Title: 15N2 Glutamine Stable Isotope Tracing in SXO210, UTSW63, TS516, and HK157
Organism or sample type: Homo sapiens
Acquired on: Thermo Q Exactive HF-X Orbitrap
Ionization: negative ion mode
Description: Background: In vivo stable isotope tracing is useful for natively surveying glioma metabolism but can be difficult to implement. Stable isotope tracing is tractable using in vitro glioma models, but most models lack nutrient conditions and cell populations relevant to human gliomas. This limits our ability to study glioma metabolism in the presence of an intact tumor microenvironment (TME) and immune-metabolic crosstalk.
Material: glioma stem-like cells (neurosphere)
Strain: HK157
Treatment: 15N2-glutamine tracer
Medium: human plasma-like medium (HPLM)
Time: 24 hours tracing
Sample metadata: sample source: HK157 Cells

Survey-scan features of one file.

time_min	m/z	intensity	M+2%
2.51	168.050	5.6e4	-
2.51	202.907	4.5e4	-
2.51	87.047	4.3e4	-
2.51	164.900	4.3e4	-
2.51	241.083	4.3e4	-
2.51	308.891	3.8e4	-
2.51	179.024	3.5e4	-
2.53	168.977	5.0e4	-
2.53	124.991	5.0e4	-
2.53	384.991	4.3e4	-
2.53	136.994	3.4e4	-
2.55	229.042	5.5e4	-
2.55	125.035	5.3e4	-
2.55	160.999	5.0e4	-
2.55	180.926	4.9e4	-
2.55	131.035	4.3e4	-
2.55	198.014	3.3e4	-
2.57	173.963	1.1e5	-
2.57	74.033	7.1e4	-
2.57	166.016	6.0e4	-
2.57	185.005	3.8e4	-
2.57	164.978	3.7e4	-
2.59	147.946	1.4e5	-
2.59	196.900	8.9e4	-
2.59	198.965	5.3e4	-
2.59	193.015	4.5e4	-
2.59	125.899	4.2e4	-
2.59	160.935	3.8e4	-
2.61	151.903	1.6e5	-
2.61	160.868	1.4e5	-
2.61	149.944	7.0e4	-
2.61	153.900	5.7e4	-
2.61	103.957	4.1e4	-
2.61	367.033	4.0e4	-
2.61	127.897	3.9e4	-
2.63	149.905	3.9e5	-
2.63	123.902	2.3e5	-
2.63	114.959	1.2e5	-
2.63	114.959	6.4e4	-
2.63	133.992	5.7e4	-
